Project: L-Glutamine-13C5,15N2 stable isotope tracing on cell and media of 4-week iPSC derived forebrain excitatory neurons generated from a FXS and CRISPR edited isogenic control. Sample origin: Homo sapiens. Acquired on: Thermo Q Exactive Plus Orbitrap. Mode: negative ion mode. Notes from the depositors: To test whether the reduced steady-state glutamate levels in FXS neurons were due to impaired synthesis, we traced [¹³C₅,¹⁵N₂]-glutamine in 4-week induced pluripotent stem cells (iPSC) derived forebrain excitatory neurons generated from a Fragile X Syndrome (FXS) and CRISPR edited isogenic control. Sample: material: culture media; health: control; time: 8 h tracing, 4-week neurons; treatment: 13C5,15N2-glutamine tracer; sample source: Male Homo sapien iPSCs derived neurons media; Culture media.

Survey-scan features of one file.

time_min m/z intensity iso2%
2.58 213.078 2.3e5 -
2.58 149.035 2.3e5 -
2.58 201.089 2.3e5 -
2.58 97.003 2.1e5 -
2.58 187.073 2.1e5 -
2.58 137.071 2.0e5 -
2.58 149.071 1.7e5 -
2.58 146.046 1.7e5 -
2.58 187.081 1.6e5 -
2.58 178.073 1.6e5 -
2.58 215.105 1.6e5 -
2.58 119.043 1.6e5 -
2.58 197.058 1.5e5 -
2.58 217.084 1.5e5 -
2.58 186.067 1.5e5 -
2.58 126.019 1.4e5 -
2.58 216.052 1.4e5 -
2.58 215.057 1.4e5 -
2.58 134.054 1.4e5 -
2.58 163.070 1.3e5 -
2.58 186.042 1.3e5 -
2.58 110.071 1.3e5 -
2.58 129.045 1.3e5 -
2.58 254.105 1.2e5 -
2.58 259.095 1.2e5 -
2.58 160.087 1.1e5 -
2.58 148.014 1.1e5 -
2.58 165.066 1.0e5 -
2.58 257.079 1.0e5 -
2.58 250.085 1.0e5 -
2.58 235.074 9.6e4 -
2.58 263.105 9.3e4 -
2.58 292.132 8.6e4 -
2.59 240.089 2.2e5 -
2.61 115.029 2.6e5 -
2.61 149.082 1.8e5 -
2.61 119.035 1.8e5 -
2.61 176.093 1.4e5 -
2.61 139.062 1.3e5 -
2.63 225.089 5.6e5 -
2.63 229.084 2.9e5 -
2.63 269.116 2.1e5 -
2.63 231.088 1.6e5 -
2.63 222.078 1.4e5 -
2.63 229.073 1.2e5 -
2.63 242.068 1.2e5 -
2.63 281.116 1.1e5 -
2.63 226.085 1.1e5 -
2.63 150.001 9.1e4 -
2.63 306.111 9.0e4 -
2.65 185.154 1.2e5 -
2.65 213.186 1.1e5 -
2.65 199.133 1.1e5 -
2.68 190.054 6.4e5 -
2.68 241.084 3.4e5 -
2.68 107.037 2.5e5 -
2.68 97.065 1.4e5 -
2.68 249.090 1.2e5 -
2.70 76.003 5.5e5 -
2.70 199.073 3.3e5 -
2.70 76.987 3.3e5 -
2.70 137.046 3.1e5 -
2.70 94.040 2.5e5 -
2.70 106.048 2.4e5 -
2.70 227.105 2.1e5 -
2.70 212.057 2.0e5 -
2.70 152.082 1.6e5 -
2.70 131.070 1.5e5 -
2.70 84.044 1.4e5 -
2.70 163.051 1.3e5 -
2.70 72.008 1.3e5 -
2.70 192.089 1.3e5 -
2.70 168.041 1.3e5 -
2.70 239.069 1.2e5 -
2.70 199.081 1.2e5 -
2.70 215.105 1.2e5 -
2.70 296.127 1.1e5 -
2.70 285.111 1.1e5 -
2.70 126.055 1.1e5 -
2.70 134.059 8.3e4 -
2.73 228.089 4.9e5 -
2.73 155.035 4.1e5 -
2.73 239.105 3.2e5 -
2.73 237.089 3.2e5 -
2.73 93.045 2.3e5 -
2.73 134.046 2.3e5 -
2.73 189.041 2.1e5 -
2.73 186.067 1.8e5 -
2.73 197.058 1.6e5 -
2.73 151.070 1.5e5 -
2.73 214.109 1.5e5 -
2.73 141.020 1.5e5 -
2.73 122.054 1.5e5 -
2.73 244.084 1.5e5 -
2.73 253.121 1.1e5 -
2.73 244.120 1.0e5 -
2.73 238.109 9.9e4 -
2.73 265.121 9.1e4 -
2.73 279.101 8.5e4 -
2.73 251.105 2.0e5 5
2.73 258.100 1.1e5 -
2.73 280.096 8.9e4 -
2.73 294.111 8.8e4 -
2.75 94.003 7.2e5 -
2.75 117.020 5.6e5 -
2.75 179.057 3.1e5 -
2.75 143.035 2.9e5 -
2.75 118.004 2.9e5 -
2.75 79.029 2.6e5 -
2.75 122.071 2.5e5 -
2.75 154.061 2.2e5 -
2.75 144.019 2.2e5 -
2.75 125.071 1.8e5 -
2.75 181.051 1.8e5 -
2.75 141.030 1.7e5 -
2.75 167.057 1.7e5 -
2.75 136.014 1.6e5 -
2.75 96.044 1.5e5 -
2.75 92.013 1.5e5 -
2.75 72.992 1.4e5 -
2.75 155.045 1.4e5 -
2.75 134.054 1.2e5 -
2.75 132.029 1.2e5 -
2.75 119.048 1.1e5 -
2.75 85.039 1.1e5 -
2.75 216.052 1.1e5 -
2.75 180.041 1.1e5 -
2.75 124.059 1.1e5 -
2.75 201.041 1.1e5 -
2.75 112.998 9.5e4 -
2.75 101.982 9.1e4 -
2.77 114.019 7.7e5 -
2.77 132.019 4.9e5 -
2.77 98.035 4.1e5 -
2.77 104.024 3.3e5 -
2.77 100.003 2.3e5 -
2.77 267.100 2.1e5 -
2.77 153.030 2.1e5 -
2.77 116.034 2.0e5 -
2.77 108.032 1.8e5 -
2.77 174.041 1.7e5 -
2.77 266.116 1.7e5 -
2.77 164.065 1.6e5 -
2.77 153.066 1.5e5 -
2.77 182.057 1.5e5 -
2.77 268.096 1.4e5 -
2.77 240.100 1.2e5 -
2.77 194.057 1.2e5 -
2.77 181.072 1.0e5 -
2.77 129.030 1.0e5 -
2.77 221.068 1.0e5 -
2.77 173.065 9.8e4 -
2.77 283.095 8.5e4 -
2.80 752.561 1.0e5 -
2.80 185.118 8.4e4 -
2.82 102.063 4.2e5 -
2.87 158.081 9.7e4 -
2.89 115.039 4.0e5 -
2.89 132.048 3.6e5 -
2.89 134.046 2.3e5 -
2.89 170.046 1.1e5 -
2.89 187.073 9.3e4 -
2.89 177.091 8.2e4 -
2.92 76.003 3.6e5 -
2.92 76.987 2.7e5 -
2.92 117.020 2.6e5 -
2.92 143.070 2.6e5 -
2.92 115.014 2.0e5 -
2.92 148.062 1.5e5 -
2.92 207.088 1.2e5 -
2.92 109.003 1.2e5 -
2.92 85.003 1.1e5 -
2.92 106.043 1.1e5 -
2.92 214.109 8.5e4 -
2.92 71.013 8.4e4 -
2.92 194.057 8.2e4 -
2.94 94.003 3.5e5 -
2.97 98.948 2.8e5 -
2.97 100.945 8.2e4 -
2.99 124.014 8.3e4 -
3.01 180.015 2.4e5 -
3.01 117.019 2.1e5 -
3.01 176.020 1.1e5 -
3.01 178.073 8.2e4 -
3.04 106.036 1.2e5 -
3.09 375.031 1.1e5 -
3.11 133.065 1.2e5 -
3.14 111.044 8.5e4 -
3.16 126.935 6.8e5 -
3.16 135.011 2.6e5 -
3.16 100.998 1.1e5 -
3.18 128.932 5.0e5 -
3.18 117.020 2.1e5 -
3.18 115.014 1.1e5 -
3.18 267.100 9.9e4 -
3.18 154.086 9.8e4 -
3.18 146.046 8.9e4 -
3.18 170.072 8.1e4 -
3.21 82.945 1.2e5 -
3.23 176.038 2.7e5 -
3.23 84.942 8.9e4 -
3.26 117.019 2.0e5 -
3.26 116.927 1.9e5 -
3.28 130.929 9.8e4 -
3.30 204.981 1.8e5 -
3.33 107.037 1.8e5 -
3.33 139.075 1.6e5 -
3.33 80.010 1.0e5 -
3.35 108.019 7.5e5 -
3.35 115.014 2.5e5 -
3.35 99.008 1.8e5 -
3.35 143.035 1.6e5 -
3.35 118.004 1.5e5 -
3.35 94.040 1.5e5 -
3.35 201.089 1.5e5 -
3.35 93.045 1.4e5 -
3.35 189.041 1.2e5 -
3.35 146.046 1.2e5 -
3.35 187.081 1.1e5 -
3.35 174.041 9.8e4 -
3.38 94.003 4.9e5 -
3.38 117.020 4.2e5 -
3.38 225.089 4.0e5 -
3.38 188.057 3.3e5 -
3.38 228.089 2.9e5 -
3.38 160.062 2.8e5 -
3.38 237.089 2.5e5 -
3.38 169.051 2.4e5 -
3.38 239.105 2.2e5 -
3.38 230.105 2.1e5 -
3.38 137.046 2.1e5 -
3.38 199.073 2.1e5 -
3.38 243.100 2.0e5 -
3.38 182.047 1.9e5 -
3.38 229.084 1.9e5 -
3.38 226.073 1.8e5 -
3.38 148.062 1.8e5 -
3.38 255.100 1.6e5 -
3.38 242.105 1.6e5 -
3.38 224.094 1.5e5 -
3.38 172.051 1.5e5 -
3.38 232.084 1.5e5 -
3.38 170.046 1.4e5 -
3.38 218.068 1.4e5 -
3.38 187.073 1.4e5 -
3.38 252.101 1.4e5 -
3.38 160.070 1.3e5 -
3.38 158.054 1.3e5 -
3.38 123.030 1.3e5 -
3.38 207.088 1.3e5 -
3.38 131.043 1.3e5 -
3.38 123.067 1.3e5 -
3.38 269.116 1.2e5 -
3.38 119.043 1.2e5 -
3.38 119.035 1.2e5 -
3.38 240.089 1.2e5 -
3.38 244.084 1.1e5 -
3.38 182.057 1.1e5 -
3.38 139.014 1.0e5 -
3.38 178.073 1.0e5 -
3.38 197.058 1.0e5 -
3.38 226.110 1.0e5 -
3.38 92.013 9.6e4 -
3.38 194.057 9.4e4 -
3.38 139.061 9.3e4 -
3.38 186.042 8.7e4 -
3.38 231.100 8.7e4 -
3.38 186.067 8.6e4 -
3.38 124.059 8.6e4 -
3.38 175.025 8.6e4 -
3.38 179.093 8.5e4 -
3.38 148.070 8.3e4 -
3.38 227.068 8.3e4 -
3.40 117.055 2.0e5 -
3.40 158.126 8.3e4 -
3.42 167.979 7.2e5 -
3.50 162.959 2.0e5 -
3.50 228.932 1.3e5 -
3.52 107.037 1.1e5 -
3.55 265.050 2.5e5 -
3.57 203.002 2.0e5 -
3.57 133.991 1.5e5 -
3.59 213.044 1.2e5 -
3.59 207.088 8.6e4 -
3.62 85.028 3.3e5 -
3.62 117.020 2.1e5 -
3.62 199.073 1.5e5 -
3.62 143.035 1.1e5 -
3.67 155.071 9.6e4 -
3.69 191.082 3.9e5 -
3.69 152.001 3.0e5 -
3.71 119.070 8.1e4 -
3.74 154.014 1.0e5 -
3.76 138.055 1.2e5 -
3.79 166.050 2.7e5 -
3.79 117.020 1.7e5 -
3.79 143.035 8.5e4 -
3.81 76.003 2.1e5 -
3.81 115.014 1.5e5 -
3.81 104.024 1.4e5 -
3.81 100.998 9.2e4 -
3.84 136.990 2.0e5 -
3.88 225.089 3.8e5 -
3.88 214.073 3.7e5 -
3.88 135.030 3.1e5 -
3.88 147.030 3.0e5 -
3.88 228.089 2.8e5 -
3.88 117.020 2.7e5 -
3.88 237.089 2.5e5 -
3.88 148.062 2.4e5 -
3.88 230.105 2.2e5 -
3.88 243.100 2.1e5 -
3.88 143.036 1.9e5 -
3.88 239.105 1.8e5 -
3.88 255.100 1.8e5 -
3.88 229.084 1.8e5 -
3.88 149.035 1.7e5 -
3.88 170.046 1.7e5 -
3.88 182.046 1.7e5 -
3.88 137.046 1.7e5 -
3.88 199.073 1.6e5 -
3.88 176.057 1.6e5 -
3.88 224.094 1.6e5 -
3.88 144.019 1.6e5 -
3.88 226.073 1.6e5 -
3.88 115.029 1.5e5 -
3.88 172.051 1.5e5 -
3.88 242.105 1.4e5 -
3.88 190.062 1.4e5 -
3.88 223.074 1.4e5 -
3.88 222.077 1.3e5 -
3.88 187.073 1.3e5 -
3.88 132.039 1.3e5 -
3.88 189.041 1.2e5 -
3.88 79.029 1.2e5 -
3.88 232.084 1.2e5 -
3.88 212.058 1.2e5 -
3.88 207.088 1.2e5 -
3.88 119.043 1.1e5 -
3.88 252.100 1.1e5 -
3.88 134.054 1.1e5 -
3.88 246.100 1.1e5 -
3.88 149.082 1.0e5 -
3.88 267.100 1.0e5 -
3.88 131.043 1.0e5 -
3.88 269.116 1.0e5 -
3.88 266.116 9.8e4 -
3.88 257.116 9.5e4 -
3.88 83.013 9.2e4 -
3.88 119.035 9.2e4 -
3.88 192.077 8.4e4 -
3.88 139.061 8.3e4 -
3.88 271.096 8.2e4 -
3.91 134.046 3.2e5 -
3.91 118.004 1.3e5 -
3.91 163.025 1.1e5 -
3.91 218.114 9.5e4 -
3.91 214.110 8.7e4 -
3.96 100.984 1.7e5 -
3.96 241.084 1.2e5 -
3.96 251.105 1.2e5 -
3.98 84.044 1.3e5 -
3.98 201.089 1.3e5 -
3.98 217.073 1.2e5 -
3.98 97.003 1.1e5 -
3.98 230.068 9.1e4 -
3.98 108.032 9.1e4 -
3.98 168.041 8.9e4 -
4.03 134.046 3.7e5 -
4.03 218.092 1.3e5 -
4.03 135.970 1.3e5 -
4.10 218.112 1.4e5 -
4.12 104.016 3.3e5 -
4.12 262.068 2.5e5 -
4.12 218.113 1.8e5 -
4.15 151.984 1.3e5 -
4.17 303.081 1.2e5 -
4.20 104.016 3.0e5 -
4.20 132.011 3.0e5 -
4.24 330.087 1.1e5 -
4.24 112.970 1.1e5 -
4.27 88.039 6.1e5 -
4.27 158.046 1.9e5 -
4.27 214.073 1.5e5 -
4.27 237.089 1.2e5 -
4.27 255.100 9.8e4 -
4.27 151.062 8.8e4 -
4.27 188.093 8.3e4 -
4.29 116.024 1.8e5 -
4.29 146.054 1.1e5 -
4.29 107.037 1.0e5 -
4.29 135.030 1.0e5 -
4.29 218.125 8.7e4 -
4.34 259.120 3.0e5 -
4.34 244.100 9.2e4 -
4.34 164.034 8.2e4 -
4.36 146.081 5.4e5 -
4.36 322.077 4.3e5 -
4.36 249.055 2.3e5 -
4.36 112.953 1.0e5 -
